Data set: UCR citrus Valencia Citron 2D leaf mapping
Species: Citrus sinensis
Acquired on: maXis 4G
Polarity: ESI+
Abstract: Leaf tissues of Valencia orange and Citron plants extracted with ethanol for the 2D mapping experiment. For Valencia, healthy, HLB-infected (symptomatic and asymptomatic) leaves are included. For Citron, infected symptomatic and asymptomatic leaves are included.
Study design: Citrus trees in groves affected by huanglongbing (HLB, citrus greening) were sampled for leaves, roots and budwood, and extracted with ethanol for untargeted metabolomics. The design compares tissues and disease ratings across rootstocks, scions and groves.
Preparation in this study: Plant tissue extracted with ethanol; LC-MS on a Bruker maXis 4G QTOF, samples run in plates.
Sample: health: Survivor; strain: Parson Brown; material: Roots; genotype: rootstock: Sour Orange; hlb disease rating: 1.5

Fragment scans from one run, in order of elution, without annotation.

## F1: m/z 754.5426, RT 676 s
109.0175 3
110.8633 2
147.1196 4
163.9049 2
183.0259 2
184.0725 27
185.0721 2
275.1541 2
302.8274 2
317.2096 1
317.7780 2
443.2072 2
455.3557 1
528.3061 2
640.9335 1
642.6672 2
660.7325 1
668.5717 2
692.6813 2
706.1248 2
710.5146 2
738.5459 2
740.0110 1
741.5112 2
750.5173 2
751.4172 2
751.5141 4
754.5433 100

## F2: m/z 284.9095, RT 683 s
129.9801 36
144.9894 23
145.9454 45
157.1201 36
160.0652 35
170.9833 28
183.1909 23
190.0042 59
212.8752 28
214.9891 36
215.8908 55
216.1153 32
218.0407 23
220.8763 40
224.0060 41
228.8927 67
230.8878 40
233.8943 28
234.8917 24
235.8947 29
247.2333 28
261.1580 29
262.8932 40
263.9087 33
268.0916 32
279.9026 100
281.8997 36
283.2026 37

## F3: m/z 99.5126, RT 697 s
88.0051 22
92.9479 11
97.0100 100

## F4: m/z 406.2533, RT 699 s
85.0266 21
145.0517 14
168.0117 13
182.0719 12
193.0594 13
211.0763 18
218.9963 16
223.0863 12
225.2212 12
228.0299 17
244.0739 12
257.0553 13
264.2353 12
296.9113 12
306.1734 16
374.6536 12
384.2720 12
385.7461 100
385.9596 17
386.2399 46
386.7351 75
387.1887 14
387.2410 49
393.2376 13
394.7498 95
395.2345 21
395.7477 35
406.2566 17

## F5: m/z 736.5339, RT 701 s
109.1026 1
185.0389 1
257.0821 1
262.2510 1
271.1337 1
295.0831 1
320.2593 2
321.2953 1
331.1013 1
337.2791 1
338.8485 1
340.8966 1
442.7449 1
466.7433 1
482.3035 1
483.2964 1
510.3054 1
532.5528 1
599.0176 1
616.5164 1
644.1688 1
675.8475 1
700.9689 1
719.8887 1
729.9955 1
733.5358 1
733.9632 1
736.5359 100

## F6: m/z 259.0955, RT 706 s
98.9574 4
160.0879 5
161.0616 4
169.0686 7
181.0648 5
187.0372 4
189.0712 6
198.0616 9
202.0340 4
202.0648 5
203.0819 7
205.0524 12
213.0963 6
215.0780 4
215.1044 9
217.0521 6
217.0928 7
226.0614 5
227.0706 18
229.0450 27
230.0636 5
231.0742 6
231.1023 12
235.9002 6
243.0639 31
248.9161 6
257.2677 5
259.0986 100

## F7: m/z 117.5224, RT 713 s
76.9311 100
92.9444 73
100.0405 54
104.9382 57

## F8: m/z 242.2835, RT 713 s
131.0472 7
143.0360 8
144.0610 4
159.0438 5
161.9476 6
163.0196 5
166.1569 8
171.0506 6
173.0564 9
184.8904 8
186.0627 6
187.0471 8
188.0392 6
189.0535 35
199.2224 15
201.0576 5
203.0769 8
211.0801 6
212.8946 6
231.8727 6
233.8942 4
242.2854 100

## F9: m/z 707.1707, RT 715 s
87.0455 1
148.0450 1
192.1711 1
209.0161 1
223.0306 2
223.0640 5
225.0490 1
226.0399 2
300.0707 2
357.0653 3
358.0714 2
360.0362 1
361.0207 2
371.1020 2
372.0971 4
373.1024 4
391.1086 2
431.0800 2
441.3142 1
445.1073 2
446.1128 2
447.1057 2
512.8657 2
573.6842 1
660.6272 2
694.3539 1
704.2206 2
707.1696 100

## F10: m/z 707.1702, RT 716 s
167.0552 1
175.1381 2
223.0631 2
225.0579 2
226.0406 2
227.0425 1
266.9985 1
285.0111 1
299.0661 3
301.0687 1
355.0724 3
356.0685 2
357.0603 2
359.0316 1
371.0980 2
372.0981 3
373.1042 4
389.1053 2
429.0852 1
431.0885 3
445.1210 2
446.1191 2
447.1239 4
448.1143 2
635.2615 1
661.3801 1
704.2059 1
707.1699 100

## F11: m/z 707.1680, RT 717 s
87.0406 2
147.1177 3
201.1702 3
223.0730 4
225.0576 3
226.0429 2
300.0644 2
340.1230 2
357.0743 4
371.1142 4
372.1066 4
373.0995 5
394.1565 2
445.1245 3
446.1219 6
447.1165 2
463.6810 2
494.9940 2
524.6471 3
546.6552 2
584.9965 2
606.3566 2
631.4866 2
657.7552 2
662.6912 2
704.2843 3
705.2996 3
707.1689 100

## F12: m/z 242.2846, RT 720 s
85.1030 10
85.9466 8
116.9675 6
121.0759 8
146.0636 9
147.0896 10
158.0348 12
160.0515 10
161.9689 8
175.0367 6
178.9534 6
187.0371 11
188.0375 6
189.0548 17
192.8770 6
200.0505 9
201.0543 32
203.0000 10
214.1224 7
215.0219 6
220.8984 5
223.0701 7
242.2859 100

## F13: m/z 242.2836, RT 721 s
117.0665 19
131.0201 15
153.0739 33
162.9149 22
165.1205 20
172.0526 18
173.0574 67
174.0644 22
175.0350 27
189.0566 83
197.0940 30
201.0535 29
215.1029 37
228.8993 26
229.0797 16
238.0243 13
238.9082 28
242.2871 100

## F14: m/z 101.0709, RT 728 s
98.0070 31
101.0721 100

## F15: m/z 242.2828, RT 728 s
95.0831 9
117.0689 10
139.0546 5
142.0796 7
158.0260 10
162.9063 6
165.0684 9
174.1180 7
184.8921 11
189.0497 19
196.9710 7
200.0682 6
201.0547 5
210.0632 8
225.1164 7
226.0612 5
234.2905 9
242.2850 100

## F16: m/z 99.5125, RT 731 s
88.0033 26
96.9847 24
97.0100 100
98.0080 20

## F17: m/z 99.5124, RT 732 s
88.0038 15
90.5077 10
97.0109 100
99.5101 15

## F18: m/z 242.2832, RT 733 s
116.9699 22
138.0026 13
140.9834 14
141.9825 15
144.9328 15
152.0654 12
155.0829 16
158.0352 14
159.0467 11
171.0459 9
173.0033 7
181.1559 14
188.0400 6
189.0566 30
190.0655 8
202.9478 11
210.8843 20
211.0444 10
211.0741 10
213.0473 5
227.0496 14
242.2820 100

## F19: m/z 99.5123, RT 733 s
88.0058 8
89.0016 29
97.0102 100
98.0091 23

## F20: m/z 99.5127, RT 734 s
78.9982 27
88.0031 33
97.0100 100

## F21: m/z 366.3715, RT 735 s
83.0861 9
111.1148 12
124.1205 4
135.1177 11
143.9818 8
144.1389 8
163.1486 5
183.1723 7
184.8898 17
185.0038 12
193.1203 10
237.1012 9
250.0690 9
251.2397 7
252.8645 8
263.1376 9
269.2706 7
274.8900 5
301.8698 6
312.0708 6
327.7735 8
328.3875 8
364.2185 8
366.3754 100

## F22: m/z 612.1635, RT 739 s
145.1039 10
163.1511 12
192.0012 10
209.0084 11
223.0617 77
224.0627 17
225.0408 60
226.0399 13
244.7532 10
264.0854 10
267.0246 11
281.0507 28
283.0392 13
285.0112 34
297.0828 57
298.0846 34
299.0610 100
300.0583 49
355.0706 77
356.0728 25
357.0615 15
363.2552 18
371.0999 35
373.0784 27
577.1217 11
593.8886 13
595.1326 10
596.1339 13

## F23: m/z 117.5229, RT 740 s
75.9345 50
76.9341 52
94.9451 100

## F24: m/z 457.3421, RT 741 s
80.9445 14
82.9454 9
98.9887 13
120.9648 10
149.1276 9
156.9891 8
172.9191 9
178.8794 8
184.8908 6
189.1669 7
233.0882 6
289.1007 6
289.7558 7
313.2975 10
345.2153 17
361.1965 6
370.8171 8
386.7606 10
390.7754 7
396.7372 9
409.9959 11
413.9772 7
416.1648 7
418.9799 7
428.8333 8
446.7994 10
455.4312 6
457.3467 100

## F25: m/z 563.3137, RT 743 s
81.0698 14
90.9761 13
115.0747 12
142.9380 11
148.9982 10
162.9066 15
184.8887 16
225.0283 10
227.9528 11
283.2831 12
284.8042 10
285.9100 11
310.3176 23
322.8835 13
354.7934 10
361.8292 10
396.8881 10
403.1904 72
404.1918 35
423.8527 11
439.1599 12
466.7457 15
503.8635 13
541.7817 12
542.7004 18
560.4063 18
561.3364 20
563.3119 100

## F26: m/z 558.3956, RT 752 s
80.9507 4
120.0885 5
121.0286 25
122.0516 5
150.0563 12
158.9655 4
166.0489 52
184.9283 5
190.8950 5
191.9092 4
206.1416 5
225.7827 5
230.8806 4
328.1873 16
329.1652 5
342.7668 8
350.8183 7
396.2518 100
397.2628 18
398.2588 6
558.3906 35

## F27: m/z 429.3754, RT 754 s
80.9461 10
81.0697 20
85.1046 8
90.9759 19
107.9677 9
111.0485 9
135.0790 18
162.0994 15
163.0719 8
163.1173 9
165.0908 31
166.0984 10
173.1358 8
176.0912 9
177.0843 12
177.0989 11
188.1226 10
189.1254 13
190.9011 9
218.1198 8
241.0388 9
265.1745 9
342.7686 10
380.8225 13
386.8627 12
388.1514 10
403.0138 8
429.3767 100

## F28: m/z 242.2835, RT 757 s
83.0842 6
90.9763 14
107.9700 8
116.9754 13
126.9667 6
129.0645 5
137.0567 7
158.0639 6
159.0452 6
173.0591 7
175.9542 7
184.8896 7
186.1152 5
187.0361 6
187.1085 7
189.0499 10
196.0732 6
196.9764 6
199.2251 6
201.0501 14
201.1283 10
201.9122 5
202.9974 9
210.8833 6
213.0594 9
226.9838 7
233.9007 14
242.2814 100

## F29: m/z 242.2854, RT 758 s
90.9812 8
107.9685 14
114.9793 6
133.9767 8
159.0430 7
161.0370 5
161.9713 5
162.9173 7
179.9803 9
184.8711 6
189.0565 22
195.9853 7
200.9663 8
210.8694 6
210.9159 4
211.0659 9
213.0525 14
215.0744 7
218.0321 9
238.8831 8
242.2839 100

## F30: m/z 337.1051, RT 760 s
85.0652 6
121.1039 3
128.1375 5
168.0537 6
182.1633 5
200.8557 5
202.8960 4
220.8919 5
327.2386 7
335.3415 7
337.1075 100

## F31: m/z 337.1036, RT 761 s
111.1194 12
151.1015 10
202.8676 5
210.9820 6
242.9324 7
243.0654 9
252.8744 8
264.0919 6
295.1499 5
318.0752 8
319.2884 10
331.9044 10
337.1052 100

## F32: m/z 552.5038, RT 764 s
118.9578 5
122.0964 6
135.1177 5
138.1397 5
166.0905 6
191.1832 5
217.0551 6
250.2551 12
262.2515 82
263.2556 21
272.2650 13
275.2081 6
278.2424 5
280.2593 15
297.2485 5
338.1133 8
362.7544 5
444.7758 5
504.4749 6
516.4719 20
517.4777 10
534.3456 7
534.4882 100
535.4843 25
536.4865 10
536.9904 8
537.5168 7
550.6304 11

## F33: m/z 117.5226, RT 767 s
76.9318 21
92.9495 23
94.9443 100

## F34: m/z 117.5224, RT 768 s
104.9392 100

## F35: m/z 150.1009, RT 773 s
108.0617 19
109.9264 16
132.0474 11
133.0755 11
136.1007 5
150.1014 100

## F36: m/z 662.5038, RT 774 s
136.0628 88
137.0558 6
184.8874 4
284.8132 8
415.9738 4
455.7288 4
660.5340 5
662.5016 100

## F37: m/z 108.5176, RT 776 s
98.0000 100
100.0179 98
106.0152 64

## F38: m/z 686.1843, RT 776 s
190.9021 19
191.0010 7
207.0324 8
223.0635 52
225.0422 55
226.0437 13
227.0215 8
227.0394 11
281.0510 17
283.0261 12
285.0094 28
297.0843 26
298.0749 8
299.0607 100
300.0640 18
355.0677 52
356.0679 15
357.0612 28
359.0273 18
360.0232 8
361.0225 8
371.0975 46
372.1051 24
373.0913 38
374.0903 10
429.0874 22
430.0960 8
686.1840 86

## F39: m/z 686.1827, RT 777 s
158.9718 11
203.0759 13
223.0629 89
224.0650 19
225.0437 79
227.0378 11
267.0028 11
281.0507 27
285.0121 37
286.0119 12
297.0674 17
299.0587 100
300.0560 21
301.0609 32
344.9831 13
355.0701 81
356.0731 19
357.0696 17
359.0051 12
359.0297 18
360.0310 16
371.0997 76
372.0977 17
375.0817 14
429.0847 18
445.1198 20
518.8077 11
686.1894 76

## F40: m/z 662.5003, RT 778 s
90.9761 5
119.0349 6
136.0610 100
137.0565 6
184.8885 5
282.2950 4
284.8103 5
662.5061 69

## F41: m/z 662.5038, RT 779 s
111.0500 4
136.0608 100
159.1373 4
242.9109 4
659.4542 5
659.4958 6
660.4708 5
662.5047 64

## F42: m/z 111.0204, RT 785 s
78.9999 5
88.0040 16
89.0014 12
93.0025 5
96.0170 5
97.0094 100
98.0068 27
100.0145 12
106.0142 77
109.0187 18

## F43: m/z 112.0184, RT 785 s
79.9924 6
88.0043 35
89.0011 30
93.0025 5
97.0095 100
98.0075 32
100.0126 17
101.0092 13
103.9484 5
106.0153 78
107.0132 31
109.0201 22
110.0104 5
112.0175 5

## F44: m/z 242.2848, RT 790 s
90.9759 20
99.1179 8
107.9694 5
108.9899 9
128.0634 5
131.0416 6
156.9913 8
160.9237 9
162.9869 5
175.0454 3
182.0537 10
184.8859 3
185.1040 10
188.0763 4
189.0560 16
197.9797 7
198.0791 6
199.2150 5
201.1390 5
202.9923 7
203.9144 4
220.0399 8
242.2850 100

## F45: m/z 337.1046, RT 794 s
135.1017 6
160.9722 13
162.9069 11
180.0827 8
204.0460 8
213.0764 6
216.1207 6
230.0406 6
253.8602 4
283.1280 6
321.1194 6
326.9131 6
335.1785 6
335.2238 8
337.1045 100

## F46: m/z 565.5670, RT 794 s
90.9774 6
145.8810 5
226.9519 7
281.2999 20
282.2811 91
283.2823 21
284.8152 6
299.3062 26
300.3086 7
300.3322 5
309.3245 14
310.2653 6
310.3115 97
311.3202 16
327.3390 10
338.2864 6
344.7744 4
352.8060 9
371.2224 5
544.5386 4
546.9931 5
549.4819 5
562.3633 6
563.5040 5
565.5690 100

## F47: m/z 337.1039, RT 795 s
142.1246 9
143.9464 7
219.0261 8
253.0054 11
289.1693 8
296.3343 12
297.3295 6
300.8141 10
312.3433 8
319.1938 10
335.3963 4
337.1046 100

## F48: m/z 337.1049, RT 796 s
85.1023 4
111.1180 5
117.9926 6
125.1290 6
152.9405 5
184.8864 8
190.8997 3
217.1600 3
253.8887 5
266.9872 4
268.9544 4
269.8686 4
277.1783 5
296.3190 6
320.1468 4
335.2218 3
337.1016 100

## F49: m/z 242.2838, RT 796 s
100.9636 12
107.9678 16
133.9722 19
147.0913 11
147.9588 7
173.0586 20
174.0277 12
178.9609 7
184.0791 14
184.8923 12
186.0967 6
188.0503 9
189.0556 35
195.9683 6
201.0574 13
205.0352 7
216.2303 10
227.0635 13
228.8917 5
242.2862 100

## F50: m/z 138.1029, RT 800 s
94.0680 13
110.0612 8
116.9711 17
138.1004 100

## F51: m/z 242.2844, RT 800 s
107.9651 17
135.9884 5
143.9822 8
158.9642 6
161.9305 8
172.9717 7
179.9636 7
183.0868 14
184.8891 12
199.1311 7
202.1331 6
202.8958 8
211.0529 7
217.9049 5
221.0200 10
228.0817 6
242.2858 100
